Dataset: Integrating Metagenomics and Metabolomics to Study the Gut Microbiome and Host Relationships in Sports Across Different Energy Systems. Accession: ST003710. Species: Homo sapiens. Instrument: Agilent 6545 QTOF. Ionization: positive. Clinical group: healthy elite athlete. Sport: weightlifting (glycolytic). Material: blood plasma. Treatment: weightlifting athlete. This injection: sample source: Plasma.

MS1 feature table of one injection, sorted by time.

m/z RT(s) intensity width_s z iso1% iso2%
637.469 1072 6.1e3 7 2 49 -
299.259 1072 5.9e3 8 - - -
798.562 1072 4.9e3 12 - - -
429.089 1072 4.1e3 11 - - -
446.122 1072 3.7e3 5 - - -
824.612 1072 2.9e3 46 1 63 -
97.101 1072 2.5e3 6 - - -
801.040 1072 2.4e3 18 - - -
447.119 1072 2.4e3 5 - - -
716.556 1072 2.1e3 22 - - -
702.214 1073 6.8e3 7 1 61 48
653.430 1073 4.2e3 12 - - -
90.933 1073 3.0e3 13 - - -
954.486 1073 2.2e3 5 - - -
105.070 1073 1.6e3 8 - - -
102.955 1074 4.6e3 19 - - -
89.060 1074 2.9e3 43 - - -
840.636 1074 2.6e3 12 - - -
485.358 1074 1.9e3 27 - - -
746.594 1075 8.5e3 17 - - -
862.502 1075 5.7e3 20 1 55 60
800.034 1075 3.3e3 16 - - -
813.549 1075 3.1e3 12 2 56 -
773.655 1075 2.8e3 17 - - -
801.541 1075 2.6e3 22 - - -
952.483 1075 2.4e3 8 - - -
100.967 1075 2.4e3 20 - - -
1008.427 1075 2.1e3 14 - - -
872.500 1075 1.7e3 8 - - -
98.982 1076 5.9e3 27 - - -
888.516 1076 4.7e3 18 - - -
811.534 1076 4.3e3 16 2 68 -
75.954 1076 2.5e3 28 - - -
655.426 1076 2.3e3 7 - - -
1010.428 1076 2.2e3 12 - - -
860.551 1076 2.0e3 7 - - -
119.086 1076 2.0e3 11 - - -
708.544 1076 1.8e3 17 - - -
860.498 1077 8.8e3 19 - - -
615.456 1077 7.4e3 9 2 68 -
250.863 1077 6.7e3 11 - - -
84.946 1077 6.4e3 21 - - -
91.940 1077 3.0e3 17 - - -
184.087 1077 2.5e3 14 - - -
599.505 1077 2.2e3 18 - - -
526.330 1077 2.1e3 19 - - -
324.792 1077 2.1e3 7 - - -
960.421 1077 1.6e3 6 - - -
252.858 1078 5.7e3 9 - - -
87.937 1078 5.1e3 18 - - -
149.875 1078 2.8e3 14 - - -
1032.425 1078 2.7e3 8 - - -
1034.427 1078 2.7e3 10 - - -
874.503 1078 2.3e3 9 - - -
326.788 1078 2.1e3 6 - - -
147.860 1078 1.9e3 5 - - -
116.972 1079 8.9e3 27 - - -
762.218 1079 3.2e3 10 - - -
117.091 1079 3.1e3 14 - - -
774.635 1079 2.8e3 10 - - -
337.167 1079 2.8e3 19 - - -
715.578 1079 2.7e3 20 - - -
781.632 1079 2.4e3 19 - - -
764.564 1079 2.3e3 9 - - -
192.857 1079 2.3e3 6 - - -
763.645 1079 2.0e3 12 - - -
73.930 1079 2.0e3 10 - - -
757.672 1079 2.0e3 6 - - -
836.670 1079 2.0e3 7 - - -
984.421 1079 1.9e3 14 - - -
585.374 1079 1.8e3 25 - - -
872.528 1079 1.8e3 16 - - -
861.500 1080 5.5e3 18 - - -
799.030 1080 3.3e3 15 - - -
889.526 1080 3.2e3 37 1 86 -
177.113 1080 2.4e3 23 - - -
758.273 1080 2.3e3 10 - - -
780.666 1080 1.9e3 9 - - -
185.078 1080 1.8e3 5 - - -
321.315 1080 1.6e3 19 - - -
520.437 1080 1.4e3 9 - - -
98.972 1081 5.5e3 21 - - -
118.967 1081 4.5e3 23 - - -
504.345 1081 2.3e3 22 - - -
885.552 1081 1.8e3 9 - - -
874.487 1081 1.6e3 7 - - -
922.461 1081 1.5e3 13 - - -
898.462 1081 1.5e3 9 - - -
725.551 1081 1.5e3 6 - - -
593.443 1082 7.5e3 10 2 63 -
59.931 1082 5.1e3 22 - - -
812.543 1082 3.3e3 5 2 97 -
502.331 1082 3.0e3 19 - - -
62.929 1082 2.6e3 38 - - -
361.168 1082 2.3e3 14 - - -
823.525 1082 2.2e3 11 - - -
575.504 1082 1.9e3 23 - - -
892.510 1082 1.9e3 9 - - -
922.469 1082 1.8e3 7 - - -
114.955 1082 1.8e3 18 - - -
928.479 1082 1.4e3 6 - - -
859.501 1083 2.1e3 17 - - -
877.485 1083 1.9e3 20 - - -
753.567 1083 1.4e3 10 - - -
923.496 1084 2.8e3 27 - - -
909.511 1084 2.2e3 16 1 82 -
147.116 1084 1.3e3 19 - - -
93.956 1085 3.5e3 29 - - -
102.092 1085 2.4e3 22 - - -
890.500 1085 1.9e3 9 - - -
533.457 1085 1.7e3 11 - - -
807.634 1085 1.3e3 6 - - -
865.488 1086 2.8e3 21 - - -
107.049 1086 2.4e3 27 - - -
850.543 1086 2.3e3 8 1 69 74
868.516 1086 2.0e3 15 1 65 -
551.469 1086 1.7e3 7 - - -
925.498 1086 1.4e3 12 - - -
340.350 1086 1.4e3 16 - - -
73.029 1086 1.3e3 7 - - -
74.938 1087 3.6e3 25 - - -
479.334 1087 3.4e3 22 - - -
899.500 1087 2.3e3 15 - - -
101.958 1087 2.1e3 12 - - -
406.330 1087 1.8e3 17 - - -
215.889 1087 1.3e3 13 - - -
661.530 1088 2.5e3 17 1 67 -
95.951 1088 2.0e3 19 - - -
876.467 1088 1.6e3 15 - - -
895.507 1088 1.3e3 8 - - -
864.489 1089 4.0e3 56 - - -
95.086 1089 1.9e3 20 - - -
571.430 1090 4.3e3 13 2 77 -
135.044 1090 4.2e3 54 - - -
83.930 1090 2.9e3 10 - - -
866.500 1090 2.3e3 22 - - -
857.497 1090 1.5e3 21 - - -
67.999 1090 1.3e3 26 - - -
114.091 1090 1.2e3 16 - - -
780.586 1091 3.3e3 5 - - -
75.935 1091 1.7e3 25 - - -
105.070 1091 1.5e3 15 - - -
91.930 1091 1.4e3 17 - - -
875.471 1091 1.3e3 10 - - -
617.476 1091 1.2e3 13 - - -
840.485 1092 2.1e3 15 - - -
123.117 1092 2.0e3 8 - - -
253.253 1092 1.9e3 14 - - -
868.523 1092 1.3e3 10 - - -
843.514 1092 1.2e3 8 - - -
575.469 1093 3.4e3 11 1 52 -
115.964 1093 3.4e3 24 - - -
299.259 1093 2.3e3 10 - - -
121.101 1093 2.1e3 15 - - -
76.943 1093 2.1e3 18 - - -
135.117 1093 2.0e3 15 - - -
137.964 1093 1.8e3 38 - - -
284.296 1093 1.7e3 13 - - -
133.102 1093 1.3e3 15 - - -
102.947 1094 2.8e3 35 - - -
156.890 1094 2.5e3 12 - - -
595.494 1094 2.0e3 18 - - -
99.935 1094 1.7e3 10 - - -
111.116 1094 1.5e3 10 - - -
245.227 1094 1.3e3 11 - - -
224.128 1095 5.9e3 20 - - -
117.959 1095 1.9e3 13 - - -
119.087 1095 1.5e3 23 - - -
57.070 1095 1.5e3 15 - - -
81.070 1095 1.4e3 9 - - -
104.107 1095 1.4e3 14 - - -
98.951 1096 2.7e3 16 - - -
568.428 1096 1.8e3 19 - - -
133.930 1096 1.7e3 9 - - -
317.270 1096 1.5e3 12 - - -
101.948 1097 2.1e3 28 - - -
343.195 1097 2.1e3 7 - - -
107.086 1097 1.6e3 24 - - -
319.194 1097 1.4e3 11 - - -
80.940 1098 3.6e3 25 - - -
96.938 1098 3.2e3 34 - - -
184.885 1098 1.8e3 10 - - -
842.516 1098 1.2e3 15 - - -
71.940 1099 7.1e3 82 - - -
67.935 1100 3.1e3 29 - - -
549.414 1100 1.6e3 17 2 76 -
132.103 1100 1.6e3 17 - - -
911.462 1100 1.4e3 9 - - -
86.940 1101 1.5e3 13 - - -
141.114 1101 1.2e3 27 - - -
99.925 1102 3.3e3 22 - - -
140.951 1102 2.7e3 32 - - -
907.435 1103 1.8e3 17 1 84 84
885.434 1103 1.4e3 12 - - -
883.435 1103 1.3e3 14 - - -
84.938 1104 3.3e3 32 - - -
885.448 1104 1.5e3 9 - - -
302.020 1105 5.8e3 20 - - -
101.941 1105 2.3e3 34 - - -
346.010 1106 2.9e3 17 - - -
112.099 1107 2.5e3 9 - - -
243.006 1107 2.4e3 14 - - -
400.936 1110 1.3e3 25 - - -
304.301 1112 1.5e3 8 - - -
72.961 1114 1.9e3 13 - - -
80.993 1114 1.6e3 12 - - -
208.917 1115 1.2e3 6 - - -
81.947 1116 1.2e3 11 - - -
90.958 1120 1.9e3 12 - - -
122.054 1121 1.6e3 6 - - -
72.954 1122 6.5e3 18 - - -
83.941 1125 1.5e3 6 - - -
346.012 1125 1.3e3 8 - - -
105.946 1126 1.8e3 15 - - -
114.948 1127 1.4e3 7 - - -
379.830 1127 1.4e3 11 - - -
319.796 1129 1.3e3 10 - - -
189.865 1130 1.6e3 7 - - -
262.856 1130 1.2e3 37 - - -
160.862 1131 1.2e3 31 - - -
361.795 1132 1.8e3 13 - - -
81.947 1133 1.9e3 13 - - -
406.791 1133 1.8e3 33 - - -
379.785 1134 1.5e3 33 - - -
363.789 1136 7.8e3 57 - - -
99.976 1136 2.3e3 17 - - -
408.787 1137 7.5e3 37 1 17 -
100.953 1137 3.1e3 11 - - -
307.800 1137 1.2e3 47 - - -
597.644 1138 1.3e3 24 - - -
334.786 1138 1.3e3 10 - - -
451.788 1139 3.8e3 35 - - -
105.945 1139 2.1e3 18 - - -
379.834 1139 1.9e3 43 - - -
83.941 1139 1.5e3 24 - - -
131.974 1139 1.5e3 20 - - -
202.871 1139 1.4e3 15 - - -
480.716 1140 1.9e3 49 - - -
525.714 1140 1.6e3 23 - - -
454.786 1141 3.0e3 23 - - -
100.948 1141 2.7e3 14 - - -
86.945 1141 1.8e3 15 - - -
424.831 1142 2.3e3 47 - - -
70.958 1142 1.8e3 65 - - -
89.950 1142 1.7e3 81 - - -
230.890 1142 1.2e3 50 - - -
128.951 1143 7.0e3 66 - - -
107.950 1143 2.3e3 19 - - -
128.963 1143 1.4e3 63 - - -
176.877 1144 1.2e3 7 - - -
100.932 1145 2.9e3 71 - - -
99.958 1146 6.0e3 6 - - -
96.961 1146 2.2e3 18 - - -
101.950 1146 1.6e3 19 - - -
118.943 1147 4.4e3 75 - - -
361.793 1147 2.0e3 55 - - -
69.934 1148 3.0e3 55 - - -
471.794 1148 1.5e3 42 - - -
75.973 1148 1.5e3 43 - - -
102.091 1149 1.6e3 10 - - -
103.940 1150 2.1e3 50 - - -
117.935 1151 5.2e3 91 - - -
178.922 1153 1.8e3 32 - - -
364.791 1153 1.7e3 36 - - -
197.890 1154 1.8e3 17 - - -
99.967 1155 6.5e3 7 1 11 -
74.945 1155 1.6e3 25 - - -
103.955 1155 1.3e3 11 - - -
93.956 1158 1.7e3 26 - - -
88.959 1158 1.5e3 6 - - -
89.959 1158 1.5e3 49 - - -
235.870 1159 4.2e3 58 - - -
111.968 1159 1.4e3 22 - - -
130.966 1160 4.1e3 57 - - -
167.930 1161 1.5e3 8 - - -
316.796 1162 2.0e3 48 - - -
90.903 1162 1.7e3 33 - - -
177.884 1162 1.5e3 31 - - -
507.724 1162 1.3e3 34 - - -
56.942 1163 4.9e3 27 - - -
162.877 1163 4.7e3 50 - - -
178.872 1163 3.4e3 51 - - -
112.956 1163 2.7e3 70 - - -
284.807 1163 1.3e3 37 - - -
206.917 1164 3.5e3 37 - - -
79.942 1164 3.2e3 26 - - -
143.859 1164 2.0e3 21 - - -
90.966 1165 5.5e3 50 - - -
88.942 1165 3.1e3 43 - - -
334.836 1165 2.6e3 52 - - -
70.951 1165 1.9e3 35 - - -
202.872 1165 1.7e3 26 - - -
160.862 1165 1.4e3 11 - - -
141.958 1165 1.3e3 9 - - -
73.962 1166 3.4e3 69 - - -
74.953 1166 3.1e3 11 - - -
105.954 1166 2.7e3 77 - - -
144.867 1166 2.6e3 21 - - -
105.945 1166 2.4e3 18 - - -
251.810 1166 2.2e3 17 - - -
180.887 1166 2.2e3 16 - - -
87.944 1166 2.0e3 34 - - -
73.969 1166 1.8e3 69 - - -
435.719 1166 1.4e3 26 - - -
318.792 1167 8.0e3 60 1 14 -
161.870 1167 5.7e3 26 - - -
122.964 1167 1.9e3 26 - - -
217.860 1167 1.8e3 64 - - -
81.955 1168 2.9e3 53 - - -
244.867 1168 2.1e3 20 - - -
53.939 1168 1.7e3 13 - - -
201.865 1168 1.3e3 9 - - -
190.899 1168 1.2e3 32 - - -
150.927 1168 1.2e3 16 - - -
172.862 1169 8.9e3 53 - - -
97.953 1169 8.3e3 34 - - -
88.952 1169 7.6e3 52 - - -
177.864 1169 4.5e3 56 - - -
97.933 1169 2.6e3 39 - - -
480.765 1169 2.2e3 31 - - -
236.877 1169 1.5e3 18 - - -
195.875 1169 1.5e3 44 - - -
510.719 1169 1.5e3 21 - - -
296.807 1169 1.4e3 53 - - -
104.947 1169 1.4e3 21 - - -
168.924 1169 1.3e3 40 - - -
613.637 1169 1.2e3 25 - - -
179.880 1170 6.1e3 50 - - -
218.867 1170 6.1e3 37 - - -
208.883 1170 4.3e3 32 - - -
115.943 1170 3.6e3 39 - - -
196.883 1170 3.4e3 23 - - -
86.937 1170 3.2e3 28 - - -
101.940 1170 1.9e3 26 - - -
188.877 1170 1.7e3 23 - - -
216.872 1170 1.2e3 11 - - -
101.948 1171 2.0e3 14 - - -
74.945 1171 1.7e3 30 - - -
55.949 1171 1.5e3 66 - - -
90.957 1172 5.7e3 26 - - -
509.719 1172 4.3e3 27 - - -
55.942 1172 1.6e3 44 - - -
73.938 1173 6.8e3 57 - - -
109.943 1173 2.0e3 29 - - -
82.939 1174 2.1e3 17 - - -
113.975 1174 1.7e3 44 - - -
84.946 1174 1.2e3 15 - - -
99.967 1175 8.3e3 32 - - -
87.924 1175 8.1e3 63 - - -
105.945 1175 2.4e3 37 - - -
294.792 1175 1.4e3 50 - - -
91.955 1176 3.9e3 55 - - -
116.972 1177 2.5e3 44 - - -
312.803 1177 2.0e3 6 - - -
100.956 1178 4.1e3 52 - - -
101.950 1178 1.4e3 5 - - -
89.959 1178 1.4e3 16 - - -
230.890 1178 1.2e3 42 - - -
170.867 1179 1.7e3 25 - - -
86.946 1179 1.3e3 14 - - -
58.998 1180 1.6e3 6 - - -
74.937 1181 1.8e3 62 - - -
91.948 1184 1.6e3 14 - - -
125.927 1184 1.4e3 29 - - -
102.955 1186 1.3e3 28 - - -
136.909 1187 1.4e3 15 - - -
170.914 1190 2.1e3 43 - - -
96.938 1193 1.8e3 10 - - -
100.953 1194 2.4e3 16 - - -
97.008 1194 2.1e3 13 - - -
102.013 1194 1.5e3 11 - - -
118.097 1200 1.2e3 55 - - -
100.947 1203 2.1e3 14 - - -
196.882 1206 1.4e3 5 - - -
91.948 1210 1.3e3 18 - - -
100.957 1214 1.6e3 14 - - -
72.954 1218 5.9e3 8 - - -
79.006 1232 1.4e3 42 - - -
100.947 1232 1.2e3 26 - - -
101.940 1234 1.4e3 9 - - -
100.957 1239 2.0e3 29 - - -
119.090 1245 1.6e3 6 - - -
246.862 1246 2.2e3 6 - - -
90.958 1258 1.6e3 15 - - -
100.947 1258 1.3e3 32 - - -
112.100 1260 1.3e3 9 - - -
222.113 1262 1.6e3 7 - - -
100.932 1262 1.5e3 13 - - -
179.880 1266 1.7e3 3 - - -
88.942 1266 1.6e3 50 - - -
56.942 1266 1.3e3 13 - - -
79.006 1267 1.2e3 47 - - -
118.098 1270 1.3e3 39 - - -
165.054 1273 1.3e3 7 - - -
56.943 1276 1.9e3 4 - - -
90.958 1280 1.3e3 8 - - -
102.947 1282 1.6e3 26 - - -
101.941 1283 1.8e3 4 - - -
98.984 1286 1.3e3 17 - - -
116.973 1307 2.0e3 4 - - -
